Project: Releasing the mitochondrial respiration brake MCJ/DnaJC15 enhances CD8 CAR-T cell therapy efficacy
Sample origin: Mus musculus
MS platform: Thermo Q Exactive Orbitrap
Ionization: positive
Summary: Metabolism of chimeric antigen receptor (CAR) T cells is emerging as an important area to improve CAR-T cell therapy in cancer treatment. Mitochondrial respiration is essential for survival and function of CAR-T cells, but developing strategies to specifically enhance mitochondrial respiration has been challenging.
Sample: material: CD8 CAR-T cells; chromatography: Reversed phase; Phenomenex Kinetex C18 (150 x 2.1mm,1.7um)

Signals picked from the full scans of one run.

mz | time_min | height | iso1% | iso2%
222.001 | 0.67 | 9.7e4 | - | -
183.086 | 0.67 | 9.7e4 | - | -
243.046 | 0.67 | 9.3e4 | - | -
526.945 | 0.67 | 9.0e4 | - | -
144.066 | 0.67 | 8.7e4 | - | -
651.920 | 0.67 | 7.7e4 | - | -
412.895 | 0.67 | 7.0e4 | - | -
128.018 | 0.67 | 6.0e4 | - | -
297.040 | 0.67 | 5.6e4 | - | -
146.081 | 0.67 | 4.9e4 | - | -
354.169 | 0.68 | 1.0e6 | 14 | -
214.051 | 0.68 | 6.2e5 | 18 | -
356.516 | 0.68 | 6.0e5 | - | -
112.062 | 0.68 | 5.5e5 | - | -
385.092 | 0.68 | 4.5e5 | 11 | -
365.105 | 0.68 | 4.4e5 | 16 | -
251.034 | 0.68 | 4.0e5 | - | -
629.938 | 0.68 | 3.7e5 | - | -
215.013 | 0.68 | 2.5e5 | - | -
283.006 | 0.68 | 2.4e5 | - | -
337.934 | 0.68 | 2.4e5 | - | -
127.039 | 0.68 | 2.1e5 | - | -
307.511 | 0.68 | 1.4e5 | - | -
259.965 | 0.68 | 1.3e5 | - | -
283.263 | 0.68 | 1.2e5 | - | -
187.018 | 0.68 | 1.2e5 | - | -
405.504 | 0.68 | 1.0e5 | - | -
131.118 | 0.68 | 1.0e5 | - | -
296.003 | 0.68 | 1.0e5 | - | -
606.921 | 0.68 | 9.8e4 | - | -
414.917 | 0.68 | 9.5e4 | - | -
347.511 | 0.68 | 8.5e4 | - | -
380.983 | 0.68 | 7.3e4 | - | -
362.972 | 0.68 | 6.4e4 | - | -
189.014 | 0.68 | 6.2e4 | - | -
254.951 | 0.68 | 4.8e4 | - | -
343.212 | 0.68 | 2.4e5 | - | -
145.050 | 0.68 | 2.3e5 | - | -
146.118 | 0.68 | 1.3e5 | - | -
233.024 | 0.68 | 1.3e5 | - | -
259.957 | 0.68 | 1.1e5 | - | -
122.027 | 0.68 | 1.1e5 | - | -
303.006 | 0.68 | 9.8e4 | - | -
264.936 | 0.68 | 8.6e4 | - | -
810.002 | 0.68 | 7.4e4 | - | -
85.028 | 0.68 | 7.0e4 | - | -
70.065 | 0.69 | 1.0e5 | - | -
369.352 | 0.69 | 7.9e4 | - | -
727.915 | 0.69 | 7.0e4 | - | -
204.087 | 0.69 | 6.7e4 | - | -
367.082 | 0.69 | 5.8e4 | - | -
241.216 | 0.69 | 5.7e4 | - | -
310.113 | 0.69 | 4.9e4 | - | -
113.000 | 0.69 | 1.7e5 | - | -
286.997 | 0.69 | 1.6e5 | - | -
312.508 | 0.69 | 1.0e5 | - | -
324.059 | 0.69 | 8.0e4 | - | -
159.051 | 0.69 | 6.9e4 | - | -
518.296 | 0.69 | 6.5e4 | - | -
297.242 | 0.69 | 6.4e4 | - | -
261.952 | 0.69 | 5.5e4 | - | -
624.008 | 0.69 | 5.0e4 | - | -
121.065 | 0.70 | 1.8e5 | - | -
264.057 | 0.70 | 1.2e5 | - | -
269.211 | 0.70 | 1.1e5 | - | -
121.072 | 0.70 | 9.6e4 | - | -
315.473 | 0.70 | 7.8e4 | - | -
140.011 | 0.70 | 7.8e4 | - | -
289.966 | 0.70 | 6.5e4 | - | -
175.090 | 0.70 | 5.7e4 | - | -
630.942 | 0.70 | 4.9e4 | - | -
119.086 | 0.70 | 2.9e5 | - | -
346.009 | 0.70 | 2.8e5 | - | -
163.018 | 0.70 | 8.5e4 | - | -
246.091 | 0.71 | 3.9e5 | 12 | -
330.163 | 0.71 | 5.3e4 | - | -
134.118 | 0.71 | 5.2e4 | - | -
230.096 | 0.71 | 3.9e5 | 9 | -
229.118 | 0.71 | 1.5e5 | - | -
139.092 | 0.71 | 1.1e5 | - | -
204.969 | 0.71 | 9.4e4 | - | -
175.108 | 0.71 | 5.3e4 | - | -
261.996 | 0.71 | 1.3e5 | - | -
144.102 | 0.71 | 9.8e4 | - | -
147.974 | 0.71 | 8.8e4 | - | -
163.003 | 0.71 | 8.8e4 | - | -
317.056 | 0.71 | 8.6e4 | - | -
252.012 | 0.71 | 6.7e4 | - | -
148.097 | 0.72 | 1.2e5 | - | -
280.007 | 0.72 | 1.2e5 | - | -
118.123 | 0.72 | 4.5e5 | 6 | -
105.066 | 0.72 | 1.1e5 | - | -
165.985 | 0.72 | 6.8e4 | - | -
161.006 | 0.73 | 2.8e5 | - | -
214.953 | 0.73 | 6.3e4 | - | -
145.134 | 0.73 | 5.8e4 | - | -
256.940 | 0.73 | 5.7e4 | - | -
302.927 | 0.73 | 4.8e4 | - | -
227.985 | 0.73 | 2.0e5 | - | -
201.986 | 0.73 | 1.5e5 | - | -
